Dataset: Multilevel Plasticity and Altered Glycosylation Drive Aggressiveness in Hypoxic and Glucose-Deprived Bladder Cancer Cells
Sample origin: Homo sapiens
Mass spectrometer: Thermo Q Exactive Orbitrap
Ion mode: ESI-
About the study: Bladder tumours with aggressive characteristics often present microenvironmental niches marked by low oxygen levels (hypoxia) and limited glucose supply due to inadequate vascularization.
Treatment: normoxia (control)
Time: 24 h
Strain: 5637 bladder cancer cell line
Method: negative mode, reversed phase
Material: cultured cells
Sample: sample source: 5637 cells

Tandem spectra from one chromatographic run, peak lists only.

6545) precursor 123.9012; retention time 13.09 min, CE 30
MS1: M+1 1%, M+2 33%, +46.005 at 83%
123.9012|100%
96.0194|32%
96.9590|18%
94.9797|12%
65.9973|7%
79.9562|4%
93.0090|4%

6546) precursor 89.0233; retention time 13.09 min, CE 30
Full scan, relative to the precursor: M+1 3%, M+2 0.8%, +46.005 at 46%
89.0233|100%
83.1858|5%
60.4872|5%

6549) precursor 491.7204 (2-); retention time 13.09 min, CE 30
79.9562|100%
143.9008|46%
235.1025|4%
660.9130|3%
788.1130|3%
787.9735|3%
905.6287|3%

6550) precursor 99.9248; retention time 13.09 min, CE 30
99.9248|100%
96.4893|1%
65.1603|1%

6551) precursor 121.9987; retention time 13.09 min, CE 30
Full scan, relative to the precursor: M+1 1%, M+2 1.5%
96.0194|100%
61.9871|70%
79.9561|21%
94.9798|15%
108.9338|9%
68.9096|9%
102.9136|8%

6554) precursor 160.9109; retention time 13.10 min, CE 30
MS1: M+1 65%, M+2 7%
160.9110|100%
115.9198|79%
118.0150|43%
66.0086|26%
125.8988|19%
116.9198|13%
117.9183|13%
123.9011|11%
90.0086|7%
134.0464|7%
116.9276|5%

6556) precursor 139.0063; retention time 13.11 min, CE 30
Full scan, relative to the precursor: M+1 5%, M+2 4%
96.9591|100%
139.0064|27%
97.9303|10%
94.9798|7%
113.9341|6%
79.9562|5%

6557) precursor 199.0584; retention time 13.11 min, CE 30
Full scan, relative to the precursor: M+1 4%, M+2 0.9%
61.9871|100%

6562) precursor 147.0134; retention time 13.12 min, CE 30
61.9871|100%
57.9744|8%

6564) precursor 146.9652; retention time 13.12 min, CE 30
61.9872|100%
57.9745|9%

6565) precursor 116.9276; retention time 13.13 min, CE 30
116.9277|100%
99.9249|25%
66.0086|14%
90.0086|3%
100.9250|2%

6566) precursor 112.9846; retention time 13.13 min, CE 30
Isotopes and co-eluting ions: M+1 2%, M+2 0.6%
68.9946|100%
95.9512|9%
112.9847|4%

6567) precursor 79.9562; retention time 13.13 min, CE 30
79.9562|100%

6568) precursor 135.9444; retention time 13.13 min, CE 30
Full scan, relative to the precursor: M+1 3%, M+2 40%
109.9411|100%
135.9444|36%
65.0133|8%
93.0196|8%
80.9642|7%
66.0085|6%
87.9993|5%
65.9973|3%

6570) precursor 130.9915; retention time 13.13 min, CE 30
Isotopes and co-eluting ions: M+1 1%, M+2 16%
61.9872|100%
130.9917|4%

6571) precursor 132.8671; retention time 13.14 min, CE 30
132.8670|100%
68.9945|70%
115.9199|50%
112.9845|31%
90.0089|7%
115.0027|5%
118.0258|4%
77.0131|4%
129.8568|4%
65.9972|3%
106.0039|3%

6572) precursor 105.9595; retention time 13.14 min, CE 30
105.9595|100%
65.0133|13%
84.5914|2%
88.1758|2%
71.1214|2%

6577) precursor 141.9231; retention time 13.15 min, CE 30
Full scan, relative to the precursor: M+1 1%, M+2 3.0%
99.9248|100%
109.9330|11%
141.9232|8%
100.9250|6%

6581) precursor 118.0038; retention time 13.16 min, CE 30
66.0085|100%
118.0039|16%
100.9250|9%

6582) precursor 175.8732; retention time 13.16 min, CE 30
95.9157|100%
79.9562|4%

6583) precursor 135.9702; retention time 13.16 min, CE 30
109.9411|100%
135.9703|27%
66.0085|9%
65.0134|9%
93.0196|8%
80.9640|6%
87.9992|4%

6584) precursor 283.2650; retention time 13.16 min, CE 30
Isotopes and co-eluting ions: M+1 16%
283.2651|100%
132.8608|5%
143.9528|4%
192.0521|4%
67.0528|4%
57.8952|3%

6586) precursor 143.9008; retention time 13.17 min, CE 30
79.9562|100%
80.9641|4%

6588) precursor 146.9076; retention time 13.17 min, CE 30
61.9871|100%
57.9745|7%
146.9078|4%

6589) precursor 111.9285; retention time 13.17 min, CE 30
68.9946|100%
79.9562|47%
111.9286|18%
63.9612|18%
95.9512|9%

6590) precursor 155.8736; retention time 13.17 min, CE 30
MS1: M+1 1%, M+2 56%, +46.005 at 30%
57.9745|100%
155.8737|76%
85.0033|28%
80.9641|26%
77.0056|19%
108.9897|10%
113.9254|6%
79.9561|5%
93.0007|4%
66.0087|4%
96.9587|4%

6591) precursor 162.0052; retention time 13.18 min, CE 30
115.9198|100%
118.0150|60%
66.0085|41%
61.9871|11%
116.9201|5%
118.9920|4%

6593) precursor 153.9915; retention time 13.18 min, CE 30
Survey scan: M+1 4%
127.0253|100%
87.9993|100%
153.9916|85%
85.0032|49%
96.9589|9%
66.0083|8%
103.9945|7%
71.0126|3%
53.0844|3%

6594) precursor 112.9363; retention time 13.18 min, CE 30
68.9945|100%
95.9512|9%
112.9362|4%

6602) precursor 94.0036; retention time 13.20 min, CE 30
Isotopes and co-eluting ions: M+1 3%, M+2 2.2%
94.0036|100%
79.9562|28%
66.0085|19%
58.9563|13%
69.0851|10%

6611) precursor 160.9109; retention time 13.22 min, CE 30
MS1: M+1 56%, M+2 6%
160.9111|100%
115.9199|92%
118.0151|43%
66.0086|27%
116.9212|13%
125.8990|13%
116.9277|12%
90.0087|11%
123.9013|9%
117.9179|9%
133.0148|3%

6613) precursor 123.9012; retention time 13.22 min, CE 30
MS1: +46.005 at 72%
123.9013|100%
96.0193|42%
96.9591|24%
94.9798|8%
79.9562|8%
65.9973|3%
121.0287|3%

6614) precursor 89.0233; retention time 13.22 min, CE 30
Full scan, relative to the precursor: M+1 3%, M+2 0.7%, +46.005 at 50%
89.0235|100%
59.0124|5%
72.5719|4%
51.0954|4%
56.8087|4%

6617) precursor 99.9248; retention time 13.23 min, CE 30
99.9248|100%
60.9510|1%
64.9569|1%

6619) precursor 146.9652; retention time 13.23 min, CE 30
61.9871|100%
57.9744|7%

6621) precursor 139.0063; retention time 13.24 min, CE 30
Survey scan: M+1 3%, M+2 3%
96.9590|100%
139.0062|31%
97.9303|12%
94.9798|10%
113.9339|5%

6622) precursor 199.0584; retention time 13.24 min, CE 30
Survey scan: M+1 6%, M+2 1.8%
61.9872|100%

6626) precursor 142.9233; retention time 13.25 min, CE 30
79.9562|100%
99.9248|13%
100.9249|10%

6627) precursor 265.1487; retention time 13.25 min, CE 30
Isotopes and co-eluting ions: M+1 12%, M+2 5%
265.1487|100%
96.9591|76%
57.9610|4%
74.0833|3%

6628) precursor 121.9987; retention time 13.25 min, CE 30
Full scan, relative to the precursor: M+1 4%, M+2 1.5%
96.0194|100%
61.9871|80%
79.9560|11%
79.0057|8%
108.9287|7%
87.9385|7%
58.9274|7%

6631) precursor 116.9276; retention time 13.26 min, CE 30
116.9277|100%
99.9248|26%
66.0086|17%
90.0086|3%
100.9248|2%

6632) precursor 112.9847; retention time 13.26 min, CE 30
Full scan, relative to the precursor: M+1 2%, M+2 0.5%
68.9946|100%
95.9513|6%
112.9848|4%

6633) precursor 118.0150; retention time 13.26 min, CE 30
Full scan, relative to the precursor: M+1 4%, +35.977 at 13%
66.0086|100%
118.0151|72%
100.9251|7%

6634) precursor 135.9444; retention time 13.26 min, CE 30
109.9412|100%
135.9444|35%
93.0197|10%
65.0134|10%
66.0085|8%
87.9993|6%
80.9640|5%
65.9973|5%

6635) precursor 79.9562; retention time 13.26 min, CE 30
79.9562|100%

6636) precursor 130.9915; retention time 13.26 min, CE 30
61.9872|100%

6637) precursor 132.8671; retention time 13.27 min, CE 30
132.8671|100%
68.9945|76%
115.9197|45%
112.9845|23%
90.0084|5%
77.0132|4%
65.9972|4%
101.9499|3%
103.8589|3%
80.9644|3%

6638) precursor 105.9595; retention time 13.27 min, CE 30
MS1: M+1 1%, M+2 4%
105.9595|100%
65.0134|10%
71.8842|2%
96.0167|2%
50.0018|2%

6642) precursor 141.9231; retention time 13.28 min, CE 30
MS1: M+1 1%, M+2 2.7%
99.9249|100%
109.9331|11%
141.9231|7%
100.9250|6%

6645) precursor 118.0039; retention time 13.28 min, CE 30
66.0086|100%
118.0038|16%
100.9250|8%

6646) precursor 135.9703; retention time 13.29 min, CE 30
109.9411|100%
135.9704|27%
65.0133|9%
66.0085|8%
93.0197|7%
87.9993|5%
80.9638|4%
109.0508|3%

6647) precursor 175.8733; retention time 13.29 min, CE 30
95.9158|100%

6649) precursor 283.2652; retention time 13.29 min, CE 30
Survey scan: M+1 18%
283.2652|100%
265.7651|4%
198.7905|4%
71.9097|4%

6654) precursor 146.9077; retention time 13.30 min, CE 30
61.9871|100%
57.9744|8%
146.9076|4%

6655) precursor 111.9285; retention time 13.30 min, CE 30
68.9946|100%
79.9563|22%
63.9613|13%
111.9285|12%
95.9513|7%

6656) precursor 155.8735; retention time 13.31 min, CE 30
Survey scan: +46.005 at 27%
57.9745|100%
155.8736|82%
85.0032|35%
80.9640|34%
77.0055|20%
113.9255|14%
108.9898|12%
66.0085|7%
93.0007|6%
79.9562|3%
119.8350|3%

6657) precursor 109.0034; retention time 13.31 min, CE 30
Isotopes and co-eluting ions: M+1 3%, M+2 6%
109.0033|100%
81.9921|64%
66.0085|52%
65.0132|37%
99.9243|34%
57.9920|26%
103.9349|23%
65.9973|22%

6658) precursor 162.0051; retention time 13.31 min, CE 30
115.9199|100%
118.0151|70%
66.0086|46%
61.9872|12%
116.9198|7%
118.9915|5%

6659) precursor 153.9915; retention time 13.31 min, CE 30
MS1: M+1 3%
87.9992|100%
127.0252|85%
153.9915|74%
85.0032|65%
66.0085|16%
80.9641|6%
96.9588|5%
84.9564|4%
103.9942|4%
133.0977|3%
75.0986|3%

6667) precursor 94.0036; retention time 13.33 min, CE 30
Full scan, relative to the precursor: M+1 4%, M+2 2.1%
94.0036|100%
79.9562|31%
66.0086|23%
67.0006|13%

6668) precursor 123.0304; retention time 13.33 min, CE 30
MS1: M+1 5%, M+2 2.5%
96.0193|100%
79.9561|11%
94.9799|7%

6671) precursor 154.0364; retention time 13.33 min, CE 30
87.9994|100%
127.0254|98%
85.0032|54%
96.9589|15%
66.0085|10%
154.0370|6%
80.9640|5%
103.9946|5%
148.9759|5%
147.1525|4%
134.1237|4%
96.0409|4%
53.9165|3%

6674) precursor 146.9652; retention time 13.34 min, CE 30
61.9871|100%
57.9744|8%

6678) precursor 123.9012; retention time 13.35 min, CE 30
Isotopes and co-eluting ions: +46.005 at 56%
123.9012|100%
96.0192|23%
79.9562|11%
96.9591|10%
65.9973|10%
94.9796|9%

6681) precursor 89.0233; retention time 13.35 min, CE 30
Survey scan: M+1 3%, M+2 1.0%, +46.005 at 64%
89.0234|100%
75.6245|5%
58.3615|5%
56.7773|5%

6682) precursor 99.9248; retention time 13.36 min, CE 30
99.9248|100%
80.9946|2%
81.4398|1%
77.2704|1%
55.2431|1%

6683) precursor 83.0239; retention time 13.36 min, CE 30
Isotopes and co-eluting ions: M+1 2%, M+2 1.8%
83.0239|100%
66.9580|5%
76.0250|2%

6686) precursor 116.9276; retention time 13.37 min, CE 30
116.9277|100%
99.9248|25%
66.0086|15%
90.0088|3%
100.9251|3%

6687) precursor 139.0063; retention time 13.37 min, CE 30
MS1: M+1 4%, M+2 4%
96.9590|100%
139.0063|28%
97.9303|14%
94.9798|7%
79.9563|5%

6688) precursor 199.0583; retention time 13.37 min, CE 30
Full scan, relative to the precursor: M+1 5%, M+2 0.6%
61.9872|100%

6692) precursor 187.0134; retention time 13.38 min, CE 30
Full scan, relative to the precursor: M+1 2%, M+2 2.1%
144.0074|100%
125.0966|89%
54.9140|76%
61.9871|74%
86.0891|62%

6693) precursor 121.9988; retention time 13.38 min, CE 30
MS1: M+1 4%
96.0194|100%
61.9872|69%
79.9561|14%
94.9796|14%
93.0336|8%
80.0366|7%
64.9777|7%

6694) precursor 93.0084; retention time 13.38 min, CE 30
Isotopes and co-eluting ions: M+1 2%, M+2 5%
65.9973|100%
93.0083|43%
65.0133|23%

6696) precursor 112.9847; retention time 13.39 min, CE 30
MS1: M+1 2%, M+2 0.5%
68.9946|100%
95.9513|5%
112.9848|3%

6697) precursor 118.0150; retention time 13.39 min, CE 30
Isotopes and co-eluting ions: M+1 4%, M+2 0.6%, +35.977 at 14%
66.0086|100%
118.0151|76%
100.9250|8%

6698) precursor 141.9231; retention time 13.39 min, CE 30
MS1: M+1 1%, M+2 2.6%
99.9248|100%
109.9330|11%
141.9231|7%
100.9250|6%

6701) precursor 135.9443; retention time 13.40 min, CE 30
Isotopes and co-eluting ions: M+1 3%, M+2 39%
109.9411|100%
135.9444|39%
66.0086|9%
93.0195|7%
65.0134|7%
80.9638|5%
87.9993|4%

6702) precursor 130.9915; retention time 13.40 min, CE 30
61.9871|100%

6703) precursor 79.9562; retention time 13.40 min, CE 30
79.9562|100%

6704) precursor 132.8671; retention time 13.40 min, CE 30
132.8671|100%
68.9945|64%
115.9198|44%
112.9844|22%
106.0035|11%
90.0086|5%
77.0134|3%
71.0125|3%
65.9973|2%
84.0136|2%
68.9221|2%

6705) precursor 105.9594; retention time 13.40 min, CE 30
105.9594|100%
65.0131|11%
96.0974|2%
79.9681|2%
50.0757|2%

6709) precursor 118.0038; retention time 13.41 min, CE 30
66.0085|100%
118.0040|16%
100.9247|6%

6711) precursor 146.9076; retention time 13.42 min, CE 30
61.9872|100%
57.9745|6%
146.9080|3%

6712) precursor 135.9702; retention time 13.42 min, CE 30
109.9411|100%
135.9703|26%
65.0132|8%
66.0085|8%
93.0194|7%
80.9640|5%
87.9992|4%
65.9971|3%
109.0509|3%

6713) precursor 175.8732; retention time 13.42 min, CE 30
95.9157|100%

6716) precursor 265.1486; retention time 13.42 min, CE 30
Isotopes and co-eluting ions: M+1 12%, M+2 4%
265.1490|100%
96.9591|85%
78.9481|3%
84.1070|3%

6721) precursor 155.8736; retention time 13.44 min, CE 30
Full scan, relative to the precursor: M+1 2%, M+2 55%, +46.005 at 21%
57.9745|100%
155.8738|88%
85.0033|36%
80.9641|28%
77.0054|21%
108.9897|14%
113.9251|7%
96.9589|5%
66.0085|3%
79.9562|3%

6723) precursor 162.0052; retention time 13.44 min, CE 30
115.9198|100%
118.0150|63%
66.0085|42%
61.9871|14%
118.9918|6%
116.9200|6%

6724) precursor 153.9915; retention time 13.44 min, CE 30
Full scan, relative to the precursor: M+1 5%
87.9994|100%
127.0255|91%
153.9915|85%
85.0032|65%
66.0085|16%
68.9943|5%
103.9939|4%
143.1090|4%
96.9595|4%
80.9293|4%

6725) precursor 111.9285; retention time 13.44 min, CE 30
68.9945|100%
79.9562|12%
111.9287|8%
63.9613|8%
95.9514|5%

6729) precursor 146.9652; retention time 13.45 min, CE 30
61.9871|100%
57.9745|6%
